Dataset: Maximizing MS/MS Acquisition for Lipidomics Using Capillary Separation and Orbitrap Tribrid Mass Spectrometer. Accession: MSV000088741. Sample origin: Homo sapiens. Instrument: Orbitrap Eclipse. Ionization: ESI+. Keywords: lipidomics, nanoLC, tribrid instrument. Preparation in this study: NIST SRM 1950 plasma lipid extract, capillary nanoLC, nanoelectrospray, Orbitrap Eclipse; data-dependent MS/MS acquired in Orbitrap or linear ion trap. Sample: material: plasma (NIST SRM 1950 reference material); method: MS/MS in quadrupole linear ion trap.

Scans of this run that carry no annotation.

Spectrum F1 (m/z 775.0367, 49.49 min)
(314.3310 4343)
(315.3300 10000)
(383.7140 1807)
(425.9990 1200)
(467.8360 1566)
(481.7770 984)
(482.8860 1339)
(509.8160 1952)
(510.1320 1803)
(513.7961 1279)
(521.0160 914)
(526.0370 831)
(541.8550 2305)
(551.9500 1077)
(577.7740 1254)
(591.0010 1564)
(604.9520 2484)
(714.9280 1726)

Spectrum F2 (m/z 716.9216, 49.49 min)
(384.6571 1837)
(385.9030 2395)
(399.7630 3420)
(426.8951 2087)
(427.8990 6436)
(442.7771 3679)
(468.8340 2462)
(469.8260 7397)
(484.8611 2893)
(494.8650 2075)
(511.9570 10000)
(515.8500 3298)
(522.6091 2084)
(522.9780 2173)
(543.8720 4163)
(564.9350 3203)
(579.9000 6753)
(607.0341 4670)

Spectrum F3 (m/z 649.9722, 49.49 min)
(184.0590 1440)
(335.3331 1428)
(355.9090 1693)
(381.8040 1256)
(397.0450 1653)
(423.7000 1962)
(438.6911 1282)
(441.7300 4387)
(444.3970 1247)
(466.0050 1543)
(480.9000 2390)
(483.7910 2196)
(507.9820 1451)
(522.8030 2876)
(523.1120 3176)
(549.9371 10000)
(581.7531 1544)
(582.0640 2001)

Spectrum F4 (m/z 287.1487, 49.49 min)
(57.0640 4009)
(62.8911 1896)
(69.0310 7827)
(71.0621 1700)
(72.9581 1589)
(81.0840 2561)
(82.9691 1414)
(88.0270 1182)
(95.0371 1753)
(99.0500 10000)
(104.9670 1768)
(125.0730 1608)
(135.0381 2185)
(147.0351 2191)
(149.0701 1376)
(171.0350 1863)
(175.0930 1583)
(269.1590 4539)

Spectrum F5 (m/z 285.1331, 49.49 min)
(54.9430 2941)
(56.9870 6212)
(62.9080 2160)
(68.9500 1632)
(71.0420 4397)
(85.0301 2916)
(88.0851 4394)
(89.0541 2346)
(90.0061 1796)
(99.0280 9163)
(109.0801 1894)
(123.0130 2381)
(142.1490 3788)
(143.0771 4929)
(144.0451 6246)
(160.9860 1792)
(243.0140 1569)
(268.9831 10000)

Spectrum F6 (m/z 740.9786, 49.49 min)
(102.1290 3916)
(183.9991 4778)
(185.0090 2045)
(185.9251 1603)
(298.9110 1479)
(353.7131 1597)
(354.1190 2191)
(423.8801 3340)
(481.7700 1635)
(493.8281 1750)
(508.8910 2915)
(522.8331 1957)
(535.9920 10000)
(556.0250 1519)
(617.9310 2201)
(626.6951 1531)
(689.3350 2288)
(705.0941 1874)

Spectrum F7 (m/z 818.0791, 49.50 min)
(184.1541 2659)
(356.6541 2352)
(369.1611 1476)
(384.7951 1081)
(385.7730 1075)
(426.7190 1407)
(427.1060 1281)
(468.7021 1896)
(476.3170 1093)
(510.7980 3064)
(511.2201 1693)
(525.6691 1699)
(527.7130 1281)
(534.0740 2002)
(552.9321 10000)
(555.7631 1104)
(700.0700 1116)
(799.8120 1263)

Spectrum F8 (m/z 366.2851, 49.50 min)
(56.9150 4943)
(59.0180 3759)
(83.0421 2501)
(84.9451 1415)
(88.0630 10000)
(92.9560 2347)
(97.1260 1757)
(99.0581 1284)
(100.0480 1302)
(100.9320 8226)
(102.0851 1859)
(114.9591 3968)
(148.8590 1277)
(157.0680 1582)
(233.1281 2504)
(289.3191 1521)
(324.2660 2251)
(349.2511 1887)

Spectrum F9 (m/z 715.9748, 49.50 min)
(386.6980 5586)
(400.7180 4294)
(426.7960 2620)
(428.9900 8296)
(443.8120 3218)
(470.8560 9336)
(495.7161 3845)
(498.9630 4031)
(512.7870 6899)
(516.8950 3103)
(523.8541 10000)
(527.8070 2336)
(538.8900 2712)
(544.9050 2727)
(565.8931 5581)
(581.0590 4583)
(594.0320 3127)
(607.9431 5425)

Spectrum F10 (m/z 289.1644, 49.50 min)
(56.9420 3430)
(68.9310 2082)
(73.0801 3077)
(95.0901 1814)
(99.0050 10000)
(109.0441 1400)
(111.0231 1766)
(120.9960 3073)
(123.0610 1867)
(135.0771 1596)
(149.1440 1450)
(161.0270 2244)
(201.2211 1381)
(205.1200 2089)
(229.1440 5840)
(231.1270 2300)
(243.0931 2022)
(271.1891 4218)

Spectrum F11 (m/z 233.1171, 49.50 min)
(57.0150 10000)
(58.9880 4984)
(73.9751 2024)
(79.0771 1682)
(93.0430 1938)
(95.1200 2396)
(107.0990 4256)
(119.0000 2059)
(135.0881 2797)
(145.0320 1933)
(149.1730 3148)
(159.0081 3603)
(163.0691 2332)
(168.1861 1671)
(176.9530 1555)
(187.1700 2051)
(191.1251 2064)
(214.9940 2734)

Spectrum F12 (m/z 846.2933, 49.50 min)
(149.1010 2246)
(195.8931 1387)
(221.0770 10000)
(224.8890 4644)
(239.0521 7612)
(281.1940 1666)
(285.0410 1844)
(295.1841 5142)
(298.8840 4529)
(313.0150 1862)
(387.4020 1466)
(403.0120 1689)
(448.1451 1842)
(547.5500 1689)
(549.7390 3098)
(573.2620 1602)
(573.6400 2025)
(682.9111 1357)

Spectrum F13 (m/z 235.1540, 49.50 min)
(56.9870 10000)
(95.0840 575)
(101.0540 538)
(109.0810 504)
(123.0610 477)
(179.0410 9217)
(217.1960 553)

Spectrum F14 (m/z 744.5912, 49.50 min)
(81.1000 471)
(184.0620 10000)
(385.0001 640)
(427.7751 479)
(429.0420 414)
(455.9470 1163)
(470.8320 566)
(496.8241 415)
(497.9200 848)
(511.9330 1162)
(512.7370 1131)
(539.9880 2460)
(540.3870 1300)
(603.4600 3818)
(603.8020 1288)
(621.6290 1208)
(621.9690 824)
(726.8230 800)

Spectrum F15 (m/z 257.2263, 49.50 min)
(54.9150 1466)
(56.9650 6704)
(68.9120 2046)
(70.9630 2737)
(80.9510 1865)
(83.0750 1853)
(97.0230 1271)
(109.0861 1771)
(120.9251 1434)
(123.1000 1273)
(141.0340 1321)
(142.0381 1742)
(146.9580 1582)
(159.1091 1228)
(183.0871 2247)
(201.2130 2426)
(239.1251 1218)
(257.2240 10000)

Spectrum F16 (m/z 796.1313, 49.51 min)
(102.0680 10000)
(161.1870 418)
(218.1570 649)
(341.1900 543)
(355.6600 698)
(381.8440 529)
(506.9140 867)
(528.8910 1299)
(556.0410 2822)
(571.5910 511)
(587.8600 722)
(624.6720 785)
(642.9551 432)
(660.2861 490)
(736.0941 624)
(781.4570 751)

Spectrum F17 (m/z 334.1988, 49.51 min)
(56.8971 1659)
(66.9471 1560)
(81.0851 1530)
(83.9870 1415)
(88.1150 9458)
(121.0290 7148)
(123.0590 1442)
(149.0531 10000)
(150.9701 1499)
(164.9040 1033)
(205.1370 1473)
(232.8570 1267)
(235.1161 1102)
(240.8180 2292)
(241.1331 1054)
(279.1720 1171)
(293.0311 1674)
(307.1941 1155)

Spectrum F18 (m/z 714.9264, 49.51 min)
(121.1011 2751)
(384.0710 2067)
(398.9320 1764)
(425.8051 6138)
(441.7291 1667)
(466.7910 1656)
(467.8500 5547)
(472.0131 1815)
(481.7480 1923)
(483.0000 2561)
(509.8740 10000)
(514.0060 3594)
(541.7850 4880)
(563.8951 3142)
(577.9421 8120)
(591.0290 4336)
(605.1080 5483)
(714.9250 3901)

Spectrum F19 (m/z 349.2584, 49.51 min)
(56.9600 1093)
(60.0190 409)
(95.1001 543)
(102.0061 10000)
(146.9880 3108)
(148.9880 1089)
(215.0630 446)
(228.9300 3879)
(247.2481 439)

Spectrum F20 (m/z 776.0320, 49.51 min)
(316.3050 1104)
(356.9000 2339)
(384.7100 2224)
(385.0450 1257)
(400.7990 2257)
(426.7740 6426)
(441.8220 2350)
(468.8170 5078)
(483.8921 3228)
(510.9240 10000)
(514.9431 4409)
(526.9240 1439)
(542.8901 4895)
(553.0310 1967)
(578.9170 4780)
(591.9951 2683)
(606.0400 3132)
(715.9570 4932)

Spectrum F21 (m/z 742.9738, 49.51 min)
(183.9850 1954)
(382.9120 1260)
(411.7790 2169)
(426.2740 1137)
(426.7110 2864)
(453.8450 2986)
(468.8121 2510)
(469.4481 1215)
(494.8361 1167)
(495.8681 6392)
(510.7260 5303)
(511.1340 1759)
(536.9211 978)
(537.9360 10000)
(619.7850 7617)
(620.2190 2423)
(701.0781 986)
(725.2460 1161)

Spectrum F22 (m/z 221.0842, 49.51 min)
(56.9111 515)
(73.0220 1592)
(74.9361 718)
(91.0041 1779)
(93.1100 930)
(149.0540 10000)
(177.1140 618)
(208.9570 782)

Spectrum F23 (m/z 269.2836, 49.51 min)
(54.9450 3259)
(57.0430 1910)
(69.0361 916)
(71.0151 512)
(81.0230 910)
(83.0810 942)
(85.0510 740)
(95.0591 597)
(97.0310 546)
(99.0721 10000)
(123.0740 448)
(241.2300 420)

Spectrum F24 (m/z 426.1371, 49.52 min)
(57.0351 933)
(71.0370 1473)
(121.1001 1129)
(139.1451 3069)
(185.0681 2930)
(203.0941 10000)
(356.7800 869)

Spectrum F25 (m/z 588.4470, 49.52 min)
(88.0220 10000)
(357.0461 578)
(425.3570 556)
(452.3080 416)
(456.5110 446)
(528.2621 752)
(553.4870 418)
(570.3741 1318)

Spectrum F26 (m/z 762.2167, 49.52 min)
(86.0990 401)
(88.1231 1228)
(102.0950 2910)
(184.0730 10000)
(185.0311 2502)
(185.9370 405)
(298.9470 420)
(618.8610 657)

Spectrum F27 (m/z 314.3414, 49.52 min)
(54.9201 1849)
(56.9800 410)
(81.0790 2578)
(91.1000 10000)
(91.9501 6592)
(99.0020 415)
(148.9510 4644)
(149.9290 3025)
(225.0710 4417)

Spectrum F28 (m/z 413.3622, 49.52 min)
(56.9610 3609)
(83.0260 2083)
(85.0780 8558)
(101.0150 5343)
(109.0230 2303)
(111.0031 10000)
(125.0971 2766)
(133.0371 2359)
(149.1350 4825)
(195.0610 1834)
(245.2640 2169)
(267.2480 2539)
(353.3040 3462)
(357.4271 5783)
(357.8420 3173)
(358.2440 2581)
(371.8600 1969)
(396.1221 1815)

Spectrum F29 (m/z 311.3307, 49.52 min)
(56.9360 1019)
(69.0050 761)
(73.0060 2092)
(83.0710 490)
(91.0921 2085)
(221.1190 8384)
(225.0530 4536)
(227.0120 624)
(239.0110 10000)

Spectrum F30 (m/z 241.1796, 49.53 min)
(55.0051 5054)
(57.0181 10000)
(69.0290 7408)
(83.0530 9218)
(85.1121 3844)
(93.0050 3282)
(95.1250 3901)
(97.0470 7265)
(102.1001 8442)
(105.0070 3670)
(107.0460 2388)
(109.0790 3769)
(114.0110 3260)
(121.0460 4793)
(167.0770 3929)
(195.0840 4000)
(212.7670 2558)
(223.1220 7605)

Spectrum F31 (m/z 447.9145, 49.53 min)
(72.9960 3340)
(73.9400 1401)
(98.9390 10000)
(102.0780 1343)
(149.0470 1921)
(150.1440 1274)
(150.9130 1339)
(168.1350 1484)
(208.9491 4087)
(211.0090 4548)
(319.0531 2242)
(320.9270 6587)
(343.8530 1149)
(359.8871 1808)
(360.2770 1986)
(360.9801 3589)
(361.6700 2380)
(362.1471 7202)

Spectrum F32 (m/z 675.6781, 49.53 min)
(147.0271 1090)
(161.1391 1210)
(184.1410 3176)
(233.2130 853)
(355.6920 2440)
(369.3840 10000)
(382.7440 845)
(383.7260 4807)
(399.0310 1469)
(425.8410 4583)
(440.8160 1296)
(467.7430 2766)
(468.0790 3335)
(482.7120 1785)
(509.8820 5195)
(524.9890 4365)
(552.0031 8999)
(583.9080 844)

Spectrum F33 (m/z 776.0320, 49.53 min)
(372.9541 1578)
(386.7120 2891)
(427.6980 2238)
(428.7400 3179)
(469.7780 2983)
(470.8571 1925)
(485.8280 2020)
(512.8900 10000)
(517.1060 1608)
(528.9380 1547)
(543.8380 1780)
(544.8021 2473)
(545.1750 1545)
(555.0040 1498)
(580.9980 3369)
(593.7610 2452)
(608.0740 2102)
(717.8900 3943)

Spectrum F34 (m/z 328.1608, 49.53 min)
(57.0101 900)
(69.0750 467)
(73.0160 897)
(91.0060 1053)
(98.9201 1021)
(102.1150 817)
(111.0980 458)
(127.0361 405)
(153.9090 741)
(221.0920 8081)
(225.0260 5386)
(239.0520 10000)
(239.9671 453)
(243.9410 487)

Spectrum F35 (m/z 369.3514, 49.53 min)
(55.0760 518)
(56.9580 1558)
(71.0731 2167)
(72.9240 2856)
(83.0670 442)
(91.0790 3010)
(101.0240 4453)
(111.0960 7070)
(129.0571 10000)
(147.0410 4761)
(149.0630 886)
(167.0401 648)
(268.8890 756)
(285.0570 4954)
(299.0320 680)
(301.0080 629)
(355.0820 1744)
(357.9391 1681)

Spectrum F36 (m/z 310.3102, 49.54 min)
(56.9400 2334)
(58.9691 4509)
(59.9830 1133)
(69.0300 1509)
(81.0251 792)
(83.1041 991)
(85.0950 964)
(88.0610 764)
(97.1230 1454)
(101.0740 10000)
(108.9710 869)
(123.0821 1635)
(124.0030 676)
(135.0490 920)
(149.0441 687)
(265.0760 617)
(275.1081 633)
(293.2940 734)

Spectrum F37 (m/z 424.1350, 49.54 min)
(70.8940 629)
(88.9990 627)
(99.0041 10000)
(102.1141 1520)
(133.0820 743)
(202.1070 771)
(238.8170 638)
(239.1720 434)
(352.1181 682)
(352.8120 481)
(353.9420 2563)
(355.6640 510)
(356.1340 481)
(406.1870 508)

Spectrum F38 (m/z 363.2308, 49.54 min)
(57.0591 3591)
(102.1291 10000)
(148.9561 9419)
(250.9990 1218)

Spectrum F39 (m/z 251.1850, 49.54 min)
(56.9241 3813)
(58.9721 10000)
(59.9550 4302)
(88.0220 1500)
(95.0210 1279)
(98.9440 1191)
(101.0800 2974)
(120.1100 1279)
(148.9040 1460)
(150.1060 1832)
(191.2060 1382)
(191.8880 1112)
(195.9790 3608)
(206.0590 1407)
(207.1641 1400)
(223.9680 2717)
(233.9830 2915)
(235.1230 8467)

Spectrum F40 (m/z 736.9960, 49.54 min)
(74.0850 1942)
(88.0970 5210)
(102.0970 10000)
(356.6740 3838)
(426.8070 3442)
(469.0680 3833)
(483.8580 1227)
(510.8550 1719)
(511.2110 1851)
(517.8030 983)
(525.7631 6104)
(537.8940 1678)
(543.0820 1456)
(552.9980 6958)
(584.9640 4097)
(659.0801 2883)
(677.0280 1331)
(720.2900 1031)

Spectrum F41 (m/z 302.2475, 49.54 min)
(54.9991 750)
(56.9870 766)
(71.0610 607)
(85.0420 718)
(95.0520 592)
(99.0520 10000)
(102.0880 708)
(163.0430 1152)
(213.0291 1458)

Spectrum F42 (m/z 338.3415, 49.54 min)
(56.9671 4106)
(83.0530 3447)
(88.0310 4990)
(96.0131 2961)
(96.9800 4822)
(100.1090 7568)
(102.1000 3630)
(111.0630 3215)
(128.0070 2910)
(149.1860 4050)
(165.1310 3896)
(175.0671 5459)
(192.9350 5425)
(210.1471 2832)
(213.0730 3088)
(221.1391 5264)
(227.1330 5513)
(249.0650 10000)

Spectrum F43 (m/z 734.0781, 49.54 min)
(74.0440 10000)
(184.0560 8296)
(185.0670 2839)
(330.8570 2966)
(351.2080 3267)
(384.8571 3118)
(426.9430 3447)
(467.6731 5435)
(468.6630 3965)
(469.8140 3445)
(507.9440 3547)
(510.9880 3557)
(536.8331 2788)
(551.0101 2864)
(565.9800 3196)
(655.8080 3035)
(656.2500 3721)
(668.1711 2815)

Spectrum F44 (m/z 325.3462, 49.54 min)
(54.9441 1513)
(56.9871 10000)
(58.9641 1685)
(69.0640 4625)
(82.9850 2692)
(97.0410 2323)
(102.0260 3046)
(104.9440 1352)
(107.1300 1058)
(109.0310 1716)
(110.9570 2436)
(137.1010 1355)
(144.9790 1180)
(161.0091 1033)
(223.2530 1851)
(266.9501 992)
(282.8150 1080)
(307.1250 1349)

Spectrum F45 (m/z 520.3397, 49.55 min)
(88.0350 1010)
(102.1180 10000)
(103.9110 662)
(183.9930 4856)
(300.1900 726)
(502.3700 619)
(520.3410 2705)

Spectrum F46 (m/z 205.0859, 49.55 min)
(81.0750 3337)
(92.8920 2136)
(114.9511 3845)
(118.9940 2125)
(120.0520 1998)
(121.9880 2012)
(124.1311 3118)
(132.9781 5757)
(134.9421 2600)
(136.0110 1652)
(146.0900 2773)
(149.0180 4468)
(150.1340 10000)
(159.1920 1584)
(160.1260 2908)
(164.0761 2642)
(177.9580 5869)
(188.8860 1647)

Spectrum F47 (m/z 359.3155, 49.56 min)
(54.9160 886)
(57.0101 778)
(71.0811 902)
(80.9911 676)
(85.0540 476)
(95.0890 703)
(96.9660 615)
(99.0321 10000)
(100.0240 4009)
(109.1410 417)
(177.0661 524)
(226.0831 433)
(270.0981 2065)
(341.2880 933)
(359.3181 1185)

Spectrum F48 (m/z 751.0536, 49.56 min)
(88.0751 10000)
(89.0510 1688)
(102.0090 2316)
(468.9930 404)
(482.7711 608)
(497.5961 490)
(513.0910 638)
(553.0220 402)
(555.6120 486)
(560.7661 437)
(622.0031 461)
(692.6301 421)

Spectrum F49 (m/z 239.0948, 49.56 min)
(57.0260 8960)
(72.9610 6182)
(87.9741 2478)
(89.0650 4075)
(91.0980 5308)
(92.1081 4326)
(97.0100 7168)
(102.1130 4031)
(103.0710 7100)
(105.1120 2786)
(106.0421 2450)
(119.0980 2952)
(158.1350 3245)
(195.0210 3440)
(197.9840 2734)
(212.1400 3574)
(222.0450 10000)
(224.8590 2488)

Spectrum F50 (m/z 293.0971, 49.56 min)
(54.9020 403)
(56.9790 1188)
(58.9011 1400)
(71.0661 633)
(94.9981 598)
(96.9900 494)
(101.0741 10000)
(109.0850 585)
(121.0130 735)
(123.0670 6802)
(135.0270 468)
(149.0130 1927)
(195.1280 431)
(196.9280 941)
(205.0041 649)
(209.2280 477)
(233.1031 405)
(275.3250 742)

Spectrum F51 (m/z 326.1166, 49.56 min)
(57.0200 2377)
(58.9250 5518)
(71.0590 1287)
(83.0690 649)
(88.0370 961)
(88.9890 1437)
(95.0371 529)
(116.9740 584)
(121.0600 1142)
(146.8820 443)
(165.0151 1049)
(175.1390 668)
(182.9380 1827)
(235.2950 551)
(241.9380 10000)
(256.1800 513)
(282.8840 471)
(283.9271 674)

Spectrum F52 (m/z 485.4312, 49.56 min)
(58.9660 8745)
(88.0710 3049)
(89.0270 980)
(102.0760 10000)
(103.0621 1234)
(202.1490 2111)
(299.3230 848)
(343.9931 1056)
(356.9980 1064)
(357.9860 2335)
(373.4240 950)
(373.7440 1897)
(384.9651 1067)
(401.4490 3232)
(401.8100 2832)
(429.7461 1099)
(439.3070 894)
(467.1951 1851)

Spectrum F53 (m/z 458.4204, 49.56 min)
(73.9970 930)
(88.0691 10000)
(102.0601 2942)
(103.0561 1105)
(121.1101 986)
(127.1201 3220)
(133.1030 1210)
(153.0860 1326)
(163.0470 879)
(180.9910 1909)
(193.8910 922)
(199.0610 2455)
(201.7930 948)
(203.0580 2695)
(308.2671 3911)
(358.9990 894)
(423.0891 1011)
(440.2460 1534)

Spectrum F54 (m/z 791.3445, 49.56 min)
(102.0320 729)
(184.0511 4158)
(185.0911 535)
(314.3510 4910)
(315.3751 10000)
(521.4330 427)
(533.5811 413)
(651.6680 731)
(775.3240 3447)

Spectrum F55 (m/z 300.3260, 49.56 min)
(54.9210 1966)
(56.9540 10000)
(68.9760 1680)
(70.9930 3338)
(72.0580 1522)
(85.0490 4209)
(87.9641 1915)
(89.0721 3000)
(97.1261 1907)
(114.0261 3702)
(123.0930 3904)
(129.0151 1976)
(135.0400 1851)
(240.0050 3140)
(281.8641 1663)
(282.2511 2210)
(283.0601 2321)
(284.1820 1621)

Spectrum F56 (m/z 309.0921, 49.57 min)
(56.9991 782)
(59.0101 10000)
(117.0520 567)
(122.9660 2279)

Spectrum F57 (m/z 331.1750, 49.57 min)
(55.0081 1161)
(56.9851 1621)
(71.0100 668)
(81.0751 828)
(88.0431 603)
(91.0420 1027)
(91.9640 843)
(95.0550 758)
(96.9370 493)
(99.0611 10000)
(117.0240 764)
(149.0230 530)
(149.9321 479)
(175.0051 580)
(229.1360 571)
(270.9700 666)
(313.2350 698)
(314.2421 468)

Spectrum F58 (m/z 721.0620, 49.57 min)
(85.9591 524)
(88.1220 10000)
(344.9581 649)
(380.0410 588)
(441.0240 1074)
(442.9101 450)
(455.7840 564)
(486.9480 657)
(512.8890 890)
(524.4890 452)
(527.6780 1115)
(530.8010 477)
(534.9001 889)
(553.1180 549)
(567.7130 703)
(583.8540 472)
(601.7820 555)
(619.8440 505)

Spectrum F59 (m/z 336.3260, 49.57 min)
(56.9680 4325)
(60.0750 6526)
(66.9210 7377)
(70.9560 4288)
(81.0911 7272)
(83.0610 6142)
(88.0880 10000)
(89.0851 5361)
(97.0761 6089)
(102.1320 8497)
(109.0170 6874)
(121.1361 9748)
(149.9240 4490)
(152.8610 4364)
(201.9391 4861)
(293.9671 6281)
(301.1320 4308)
(319.2620 8940)

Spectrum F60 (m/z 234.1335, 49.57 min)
(56.9180 963)
(67.0421 563)
(68.9431 461)
(83.0091 1489)
(89.0970 1006)
(92.9500 776)
(100.9860 1035)
(110.9100 5581)
(125.1530 406)
(129.1161 1231)
(155.0461 7476)
(160.0270 1069)
(171.1951 414)
(173.0560 9829)
(177.9261 1482)
(188.0801 766)
(198.9310 652)
(217.0891 10000)

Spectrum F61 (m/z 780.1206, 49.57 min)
(88.0770 3950)
(102.0690 1467)
(146.8830 1218)
(184.0470 10000)
(264.2251 446)
(440.8631 510)
(466.9321 506)
(524.0640 537)
(550.8500 1790)
(551.2050 476)
(551.5230 506)
(575.5930 1008)
(582.6420 467)
(583.0210 1376)
(597.5380 3552)
(652.2630 572)
(685.6910 527)
(721.4910 1315)

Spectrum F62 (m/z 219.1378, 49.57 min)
(54.9370 2908)
(55.9580 1290)
(69.9170 758)
(83.0700 2373)
(83.9970 1676)
(100.0611 10000)
(101.1280 2205)
(102.0840 1103)
(112.0920 4116)
(122.9010 893)
(128.9880 1364)
(130.0520 1268)
(154.9840 2556)
(156.0350 6763)
(172.9981 1185)
(173.9230 1942)
(174.2240 1510)
(176.1041 732)

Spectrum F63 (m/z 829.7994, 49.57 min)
(71.0240 403)
(184.0080 3455)
(225.1140 739)
(523.5460 2493)
(570.6000 10000)
(646.4540 403)

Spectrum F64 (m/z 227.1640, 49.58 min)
(54.9540 10000)
(73.0000 2023)
(100.0460 429)

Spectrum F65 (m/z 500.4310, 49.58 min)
(58.9530 1632)
(74.0461 10000)
(88.0660 870)
(102.0451 2139)

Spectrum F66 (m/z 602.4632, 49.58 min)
(80.9610 1096)
(88.0820 883)
(95.1210 1238)
(102.0350 10000)
(118.9730 779)
(133.0640 1245)
(134.8590 992)
(137.0170 1226)
(202.1710 750)
(283.0391 1821)
(356.7581 1288)
(384.7861 2267)
(412.3521 927)
(412.9661 1359)
(469.1090 898)
(496.9140 1420)
(526.3270 1027)
(567.3100 741)

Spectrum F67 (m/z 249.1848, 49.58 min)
(56.9700 7866)
(58.9900 2241)
(78.9090 2435)
(81.0001 5527)
(82.9670 2059)
(97.0090 1772)
(99.1261 1827)
(101.0120 5962)
(104.9601 2896)
(110.1011 1849)
(119.1341 4636)
(161.1700 1965)
(161.9641 4939)
(176.0541 1921)
(193.0591 1713)
(194.0010 4753)
(204.1140 6694)
(232.1540 10000)

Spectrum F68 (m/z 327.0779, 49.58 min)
(56.9520 428)
(73.1020 1588)
(91.0010 890)
(98.9021 1650)
(153.9830 704)
(221.0780 7856)
(225.0251 3091)
(227.0871 576)
(233.9570 944)
(239.0051 10000)

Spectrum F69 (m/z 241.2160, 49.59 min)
(54.9620 3536)
(57.0260 10000)
(68.9880 5910)
(71.0671 3655)
(81.0671 3406)
(84.9860 3653)
(95.1090 5425)
(97.0691 5105)
(102.1150 5781)
(104.9960 6169)
(107.1161 2862)
(109.1481 2767)
(111.0900 4011)
(113.9610 3677)
(120.9470 3208)
(125.0170 2779)
(185.1790 2757)
(223.1261 4782)

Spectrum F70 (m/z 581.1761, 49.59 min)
(166.1360 1671)
(196.9741 2198)
(198.0490 2058)
(322.1240 1501)
(335.1060 1594)
(352.9950 1181)
(353.7000 4773)
(381.8120 7446)
(395.8101 1531)
(396.9060 1168)
(411.2120 3340)
(412.0980 6924)
(423.2411 1660)
(423.8150 10000)
(465.8511 4758)
(466.2510 1222)
(507.9731 5566)
(549.9811 3840)

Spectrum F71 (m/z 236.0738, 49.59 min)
(56.0191 720)
(56.9600 9568)
(57.9641 2870)
(58.9790 799)
(66.9680 742)
(74.0050 1784)
(94.9871 5050)
(102.1050 3985)
(105.1110 1120)
(107.1190 926)
(121.0980 1617)
(133.0440 818)
(136.1070 760)
(141.0280 4761)
(158.9250 953)
(179.1510 1928)
(180.0291 9043)
(219.0990 10000)

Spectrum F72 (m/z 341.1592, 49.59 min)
(54.9470 1558)
(57.0790 1083)
(71.0410 915)
(73.0120 5991)
(81.0960 478)
(91.0230 5420)
(98.9741 10000)
(324.9510 2084)

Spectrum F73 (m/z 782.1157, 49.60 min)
(184.0520 10000)
(527.9500 699)
(554.9980 1048)
(586.9000 500)

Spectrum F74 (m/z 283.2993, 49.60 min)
(54.9450 1002)
(88.0981 3728)
(142.0860 10000)
